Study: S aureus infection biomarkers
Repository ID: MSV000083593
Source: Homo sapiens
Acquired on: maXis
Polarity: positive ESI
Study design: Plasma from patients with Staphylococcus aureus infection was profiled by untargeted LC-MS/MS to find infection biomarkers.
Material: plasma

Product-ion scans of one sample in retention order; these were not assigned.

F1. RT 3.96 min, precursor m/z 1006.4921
Tall (above 30% of base peak): 263.1358	367.2328	395.2298	464.2139	808.8759	809.3829	1006.4976. Medium (10-30%): 110.0707	155.0806	264.1427	396.2315	400.1960	563.2762	731.8413.

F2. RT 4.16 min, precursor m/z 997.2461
Tall (above 30% of base peak): 263.1371	311.1351. Medium (10-30%): 110.0706	183.0757	283.1449	312.1366	464.2223. Short (below 10%): 155.0817	264.1387	382.1814	421.7017	644.0162	655.2845	792.3348.

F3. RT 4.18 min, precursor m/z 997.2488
Tall (above 30% of base peak): 263.1385. Medium (10-30%): 110.0696	264.1427	283.1385	310.1371	311.1372	382.1651	464.2178	577.7792	644.0336. Short (below 10%): 240.1051	253.0906	439.1971	527.7364.

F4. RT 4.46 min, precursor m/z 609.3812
Tall (above 30% of base peak): 609.3826. Short (below 10%): 180.0978	245.0954	358.2004	607.3647.

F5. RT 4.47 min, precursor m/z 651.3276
Tall (above 30% of base peak): 84.0441	101.0705	127.0921	185.0473	205.0443	211.1428	213.0841	245.0761	261.1139	270.0699	284.1211	287.1605	339.1988.

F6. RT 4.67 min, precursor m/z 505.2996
Tall (above 30% of base peak): 505.2981. Medium (10-30%): 445.2809. Short (below 10%): 446.2794.

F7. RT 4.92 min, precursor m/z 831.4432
Tall (above 30% of base peak): 187.1446	215.1386	343.2089. Medium (10-30%): 129.1006	207.1109	245.1257	272.1793	277.1210	328.2266	360.2263	376.1845. Short (below 10%): 120.0837	185.1651	329.2278.

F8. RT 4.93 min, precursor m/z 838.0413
Tall (above 30% of base peak): 343.2085. Medium (10-30%): 187.1408	207.1096	215.1417	249.1256	272.1686	328.2239	344.2047	376.1797. Short (below 10%): 217.1336	245.1267	254.1564	257.1310	277.1283.

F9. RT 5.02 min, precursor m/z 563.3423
Tall (above 30% of base peak): 563.3403. Medium (10-30%): 503.3207. Short (below 10%): 317.9704	504.3178.

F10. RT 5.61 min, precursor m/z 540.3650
Tall (above 30% of base peak): 184.0723. Medium (10-30%): 104.1079	540.3723. Short (below 10%): 124.9980	522.3497	523.3571.

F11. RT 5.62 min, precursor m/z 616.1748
Tall (above 30% of base peak): 557.1630	616.1783. Medium (10-30%): 558.1660	614.1884. Short (below 10%): 104.1067	229.1220	248.8088	341.8666	555.1657	557.1046.

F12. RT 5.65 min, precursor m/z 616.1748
Tall (above 30% of base peak): 557.1647	616.1805. Medium (10-30%): 558.1639. Short (below 10%): 101.0592	123.0821	313.1581	325.1529	367.0515	498.1612	555.1564.

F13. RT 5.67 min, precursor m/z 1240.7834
Tall (above 30% of base peak): 288.1541	416.2120. Medium (10-30%): 120.0803	129.0986	136.0751	141.1013	169.0971	229.1197	230.1154	248.1214	269.1225	270.1405	289.1602	440.2119.

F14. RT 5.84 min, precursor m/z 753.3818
Tall (above 30% of base peak): 184.0722	437.1933. Medium (10-30%): 337.1609	438.1911. Short (below 10%): 110.0723	187.1029	244.1252	338.1664	339.1722.

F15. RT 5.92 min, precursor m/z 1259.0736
Tall (above 30% of base peak): 248.1218	416.2112. Medium (10-30%): 147.0739	169.0969	270.1450	398.2007	417.2178	440.2103. Short (below 10%): 120.0816	136.0727	230.1150	247.1452	288.1519	702.3427.

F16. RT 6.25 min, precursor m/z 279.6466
Tall (above 30% of base peak): 124.9994	184.0733	190.9611	216.9778. Medium (10-30%): 98.9855	104.1066	136.9306	165.0052	166.0624	172.9517	181.0264	198.9673	240.0979. Short (below 10%): 154.9407.

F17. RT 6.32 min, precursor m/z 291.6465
Tall (above 30% of base peak): 104.1060	124.9989	184.0714	190.9606	216.9773. Medium (10-30%): 112.9915	136.9310	149.0119	162.9461	172.9520	198.9680	228.9777. Short (below 10%): 240.0988	258.0388.

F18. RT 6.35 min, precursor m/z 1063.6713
Tall (above 30% of base peak): 184.0723	520.3387	544.3388. Medium (10-30%): 104.1064	521.3417	545.3420	1063.6700. Short (below 10%): 502.3284	522.3448	526.3285	546.3450.

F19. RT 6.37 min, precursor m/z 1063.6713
Tall (above 30% of base peak): 184.0725	520.3389	544.3388. Medium (10-30%): 104.1065	521.3424	542.3203	545.3419	1063.6713. Short (below 10%): 483.2486	502.3306	522.3440	526.3291	543.3246	546.3456.

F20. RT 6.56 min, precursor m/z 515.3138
Tall (above 30% of base peak): 104.1066	313.2729	459.2478. Medium (10-30%): 146.9807	216.9776	478.3274. Short (below 10%): 184.0725	240.0973	334.9607	415.2199	449.1974	460.2489	478.2629	479.3312.

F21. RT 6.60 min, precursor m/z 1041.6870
Tall (above 30% of base peak): 184.0722	496.3390	546.3553. Medium (10-30%): 104.1066	497.3420	547.3579	1041.6879. Short (below 10%): 478.3279	498.3464	518.3226	528.3452	544.3391	548.3629.

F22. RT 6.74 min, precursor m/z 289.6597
Tall (above 30% of base peak): 184.0714	214.9400	256.0029	274.0132. Medium (10-30%): 104.1084	124.9990	188.9256	196.9268	206.9225	212.9434	232.9509	237.9921	240.1000	252.9549.

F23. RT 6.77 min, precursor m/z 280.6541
Tall (above 30% of base peak): 149.0224	184.0723	190.9625	216.9773. Medium (10-30%): 86.0948	104.1062	150.0251	154.9404	162.9441	172.9518	228.9738. Short (below 10%): 112.9878	131.0025	136.9326.

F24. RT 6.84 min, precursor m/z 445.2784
Tall (above 30% of base peak): 151.0750	167.0696	169.0487	195.0647	223.0598. Medium (10-30%): 121.0642	123.0792	141.0537	149.0587	169.0854	196.0683	197.0800	221.0438	241.0690.

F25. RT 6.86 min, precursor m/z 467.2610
Tall (above 30% of base peak): 465.2441	467.2591. Medium (10-30%): 292.3008	293.3021	409.1817. Short (below 10%): 95.0838	310.3074	347.1776	390.2774	391.1807	393.1812	410.1937	411.2126	421.2496.

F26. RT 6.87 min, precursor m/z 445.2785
Tall (above 30% of base peak): 149.0596	179.0338	193.0499	195.0647	221.0441	223.0597. Medium (10-30%): 121.0653	147.0426	151.0382	151.0760	167.0693	169.0480	239.0547	241.0698.

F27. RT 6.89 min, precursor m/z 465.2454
Tall (above 30% of base peak): 465.2455. Medium (10-30%): 409.1846. Short (below 10%): 149.0563	151.0745	179.0282	184.0726	195.0665	223.0585	241.0698	292.2982	293.3051	310.3094	365.1955	391.1777.

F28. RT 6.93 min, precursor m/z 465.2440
Tall (above 30% of base peak): 465.2430. Medium (10-30%): 121.1047	163.0193	223.0586	292.2968	409.1842. Short (below 10%): 115.0770	169.0475	179.0679	195.0659	239.0550	293.2137	391.1636	463.2637.

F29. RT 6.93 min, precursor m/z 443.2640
Tall (above 30% of base peak): 179.0325	221.0443. Medium (10-30%): 151.0378	151.0746	193.0487	195.0640	222.0463. Short (below 10%): 147.0413	165.0513	167.0703	169.0469	180.0361	211.0598	239.0559.

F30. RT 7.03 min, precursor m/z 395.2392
Tall (above 30% of base peak): 184.0711	264.2652	395.2406. Medium (10-30%): 86.0982	124.9999	283.1123. Short (below 10%): 236.2332	262.2507	281.1027	301.1655	305.1755	335.1514	339.2268	393.2170.

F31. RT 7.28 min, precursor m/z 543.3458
Tall (above 30% of base peak): 104.1062	487.2790. Medium (10-30%): 146.9806	184.0733	341.3031. Short (below 10%): 216.9776	240.0987	488.2783	506.3623	507.3587.

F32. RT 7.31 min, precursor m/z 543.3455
Tall (above 30% of base peak): 104.1067	184.0724	487.2781. Medium (10-30%): 146.9821	341.3060. Short (below 10%): 86.0904	101.0584	171.0092	177.1133	230.9733	367.1887	478.3391	483.2494	506.3558.

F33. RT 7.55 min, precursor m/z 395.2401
Tall (above 30% of base peak): 184.0733	395.2380. Medium (10-30%): 264.2666	393.2253. Short (below 10%): 95.0864	125.0010	171.0563	185.0762	236.2358	265.2770	285.1644	303.1811	304.1864	339.1801.

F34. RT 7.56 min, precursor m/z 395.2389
Tall (above 30% of base peak): 184.0724	264.2681	393.2233	395.2396. Medium (10-30%): 86.0950	125.0004	236.2367	262.2562	265.2707	303.1804. Short (below 10%): 237.2364	285.1760	335.1953	339.1753.

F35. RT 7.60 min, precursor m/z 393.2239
Tall (above 30% of base peak): 184.0727	264.2697. Medium (10-30%): 236.2334	262.2531. Short (below 10%): 82.0665	86.0886	124.9984	166.0663	167.0110	170.0504	237.2348	265.2758	303.1844	337.2050.

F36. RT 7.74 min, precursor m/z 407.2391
Tall (above 30% of base peak): 184.0722	407.2399. Medium (10-30%): 124.9976	264.2678. Short (below 10%): 86.0963	98.9836	163.0133	185.0735	186.0802	262.2523	265.2720	351.1774.

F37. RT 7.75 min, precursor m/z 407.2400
Tall (above 30% of base peak): 184.0723	407.2390. Medium (10-30%): 124.9995	264.2693. Short (below 10%): 86.0938	98.9839	119.0853	163.0143	184.0451	185.0770	262.2531	265.2700	334.1655	351.1743.

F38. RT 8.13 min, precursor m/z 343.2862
Tall (above 30% of base peak): 184.0729	264.2679. Medium (10-30%): 125.0007. Short (below 10%): 82.0656	86.0961	91.0562	95.0764	126.0069	185.0769	186.0789	236.2408	256.2583	265.2716	341.2686.

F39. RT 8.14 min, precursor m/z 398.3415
Tall (above 30% of base peak): 184.0731	337.1994. Medium (10-30%): 124.9985	184.0336	264.2656	338.2053. Short (below 10%): 149.9942	185.0819	191.1812	250.2534	256.0011	262.2541	273.0084	331.2129.

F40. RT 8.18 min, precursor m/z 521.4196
Tall (above 30% of base peak): 184.0735. Medium (10-30%): 104.1089	185.0773. Short (below 10%): 91.0549	107.0840	131.0856	135.1179	221.1557	229.1887	248.0655	264.2665	279.2250	341.2962	518.3763.

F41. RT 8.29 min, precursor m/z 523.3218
Tall (above 30% of base peak): 523.3239. Medium (10-30%): 521.3089. Short (below 10%): 104.1076	184.0732	393.1867	465.2497	466.2452	467.2632	468.2638.

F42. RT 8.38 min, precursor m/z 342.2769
Tall (above 30% of base peak): 124.9994	184.0729	262.2542. Medium (10-30%): 185.0743	264.2658. Short (below 10%): 82.0652	86.0926	170.9956	187.0113	256.2565	296.2395.

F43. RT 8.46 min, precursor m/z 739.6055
Tall (above 30% of base peak): 184.0731	381.2967. Medium (10-30%): 382.2989. Short (below 10%): 185.0744	383.2933	601.5187.

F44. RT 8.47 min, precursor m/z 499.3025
Tall (above 30% of base peak): 499.3021. Medium (10-30%): 184.0738	497.2818. Short (below 10%): 135.1143	163.1497	169.0490	179.0373	195.0612	203.0207	221.0478	262.2493	296.1307	442.2319	443.2381.

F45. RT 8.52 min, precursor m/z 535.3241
Tall (above 30% of base peak): 184.0716	535.3237. Medium (10-30%): 104.1060	282.2783. Short (below 10%): 135.1186	137.1026	161.0943	255.0907	279.1578	307.1064	423.1965	425.2155	479.2677	481.2647.

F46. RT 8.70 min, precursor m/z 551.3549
Tall (above 30% of base peak): 551.3551. Medium (10-30%): 549.3425. Short (below 10%): 137.0558	165.0917	181.0325	493.2793	495.2935	496.3066.

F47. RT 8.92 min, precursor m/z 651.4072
Tall (above 30% of base peak): 651.4064. Medium (10-30%): 595.3448	649.3911. Short (below 10%): 184.0724	185.0757	189.0063	239.1034	279.1534	371.1690	521.2793	522.2775	593.3271	596.3561	597.3485.

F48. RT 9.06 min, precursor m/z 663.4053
Tall (above 30% of base peak): 663.4099. Medium (10-30%): 607.3481. Short (below 10%): 80.0571	125.0960	155.1075	184.0704	221.0696	279.1494	521.2975	551.2883	607.1822	608.3496	609.3657.

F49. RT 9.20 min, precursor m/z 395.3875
Tall (above 30% of base peak): 184.0723	264.2632. Medium (10-30%): 124.9991	185.0730	236.2364	262.2548	265.2719. Short (below 10%): 101.0601	121.0995	135.1177	185.0089	233.2272	237.2414	393.2109.

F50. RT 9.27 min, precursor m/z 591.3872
Tall (above 30% of base peak): 591.3838. Medium (10-30%): 479.2646	588.5568. Short (below 10%): 104.1030	184.0720	279.2402	310.3110	311.3077	325.3160	337.2395	480.2652	535.3250	589.4401	589.5508.

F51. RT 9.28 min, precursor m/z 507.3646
Tall (above 30% of base peak): 507.3649. Medium (10-30%): 505.3490.

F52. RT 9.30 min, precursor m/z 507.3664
Tall (above 30% of base peak): 507.3646. Medium (10-30%): 505.3445. Short (below 10%): 172.1140.

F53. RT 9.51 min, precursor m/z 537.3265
Tall (above 30% of base peak): 253.0413	282.2779	309.1051	365.1663. Medium (10-30%): 283.2837	310.1066	366.1698	421.2291	499.2740. Short (below 10%): 254.0487	271.0529	281.2923	299.3039	363.1702.

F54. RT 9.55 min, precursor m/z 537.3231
Tall (above 30% of base peak): 253.0413	282.2787	309.1039	365.1650. Medium (10-30%): 254.0493	283.2844	299.2995	310.1071	363.1718	366.1714	383.1836	499.2719. Short (below 10%): 281.2975	311.2830.

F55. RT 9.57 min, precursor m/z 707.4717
Tall (above 30% of base peak): 184.0718	707.4673. Medium (10-30%): 705.4532. Short (below 10%): 185.0789	595.3411	596.3500	651.4064	652.4096.

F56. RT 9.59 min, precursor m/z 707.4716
Tall (above 30% of base peak): 184.0726	707.4720. Medium (10-30%): 185.0792	705.4545. Short (below 10%): 593.3428	595.3466	596.3469.

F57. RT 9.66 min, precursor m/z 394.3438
Tall (above 30% of base peak): 184.0722	394.3445. Medium (10-30%): 134.0936	262.2517	264.2642. Short (below 10%): 93.0710	124.9981	149.0209	150.0292	185.0770	220.1276	236.2350	323.2621	379.3107.

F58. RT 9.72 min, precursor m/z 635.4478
Tall (above 30% of base peak): 635.4512. Medium (10-30%): 250.2519	633.4315. Short (below 10%): 238.2487	263.2578	264.2695	268.2672	308.2929	579.3899.

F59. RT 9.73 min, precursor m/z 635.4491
Tall (above 30% of base peak): 635.4496. Medium (10-30%): 633.4290. Short (below 10%): 121.0998	250.2541	251.2566	252.2585	253.2828	262.2548	264.2648	505.3114	579.3741	633.5242.

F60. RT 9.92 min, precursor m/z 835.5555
Tall (above 30% of base peak): 184.0719	835.5554. Short (below 10%): 146.9811	185.0753	833.5294.

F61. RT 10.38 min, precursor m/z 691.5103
Tall (above 30% of base peak): 691.5109. Medium (10-30%): 184.0719. Short (below 10%): 579.3896	580.3868	631.4883	689.4918.

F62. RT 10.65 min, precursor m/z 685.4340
Tall (above 30% of base peak): 685.4364. Short (below 10%): 683.5338.

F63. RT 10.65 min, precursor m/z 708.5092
Tall (above 30% of base peak): 495.2642	551.3292	607.3929	608.3956	663.4562	664.4630. Medium (10-30%): 383.1447	439.2072	496.2701	552.3323	553.3340. Short (below 10%): 497.2852	609.4063	664.3992.

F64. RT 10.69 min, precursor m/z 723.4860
Tall (above 30% of base peak): 495.2667	551.3264	607.3893	685.4365. Medium (10-30%): 439.2052	496.2751	552.3344	608.3929	663.4551	686.4374. Short (below 10%): 609.3979	664.4580.

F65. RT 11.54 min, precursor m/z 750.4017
Tall (above 30% of base peak): 709.3801	710.3859	711.3815. Medium (10-30%): 712.3812. Short (below 10%): 693.3481	695.3511	711.3059.

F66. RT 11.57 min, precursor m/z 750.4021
Tall (above 30% of base peak): 709.3798	710.3805	711.3778. Medium (10-30%): 712.3872.

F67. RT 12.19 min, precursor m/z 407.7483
Tall (above 30% of base peak): 124.9995	163.0147	174.9897	184.0732	189.0054. Medium (10-30%): 140.9839	157.0152	169.0147	170.9942	181.0233	185.0103	191.0019	203.0212	335.1627.

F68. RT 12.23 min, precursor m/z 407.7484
Tall (above 30% of base peak): 124.9990	163.0145	184.0727	189.0044	335.1662. Medium (10-30%): 86.0950	157.0147	170.9958	174.9890	181.0247	185.0106	190.9998	333.1500	334.1664.

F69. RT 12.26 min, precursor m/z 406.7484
Tall (above 30% of base peak): 163.0142	184.0737	333.1523	335.1656. Medium (10-30%): 86.0959	124.9973	174.9885	181.0272	189.0043	262.2531	331.1377	334.1630	351.1640	353.1767.

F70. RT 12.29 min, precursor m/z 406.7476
Tall (above 30% of base peak): 163.0142	184.0689	333.1527	335.1678. Medium (10-30%): 124.9976	136.9974	181.0217	255.0662	331.1317	336.1676	351.1596	353.1792. Short (below 10%): 283.1148	334.1599.

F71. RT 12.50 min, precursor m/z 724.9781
Tall (above 30% of base peak): 701.9610	703.9590. Medium (10-30%): 582.0161	602.0185	681.9578	683.9581	702.9634	711.9586. Short (below 10%): 622.0445	637.9507	663.9456	685.9409	713.9579	724.9799.
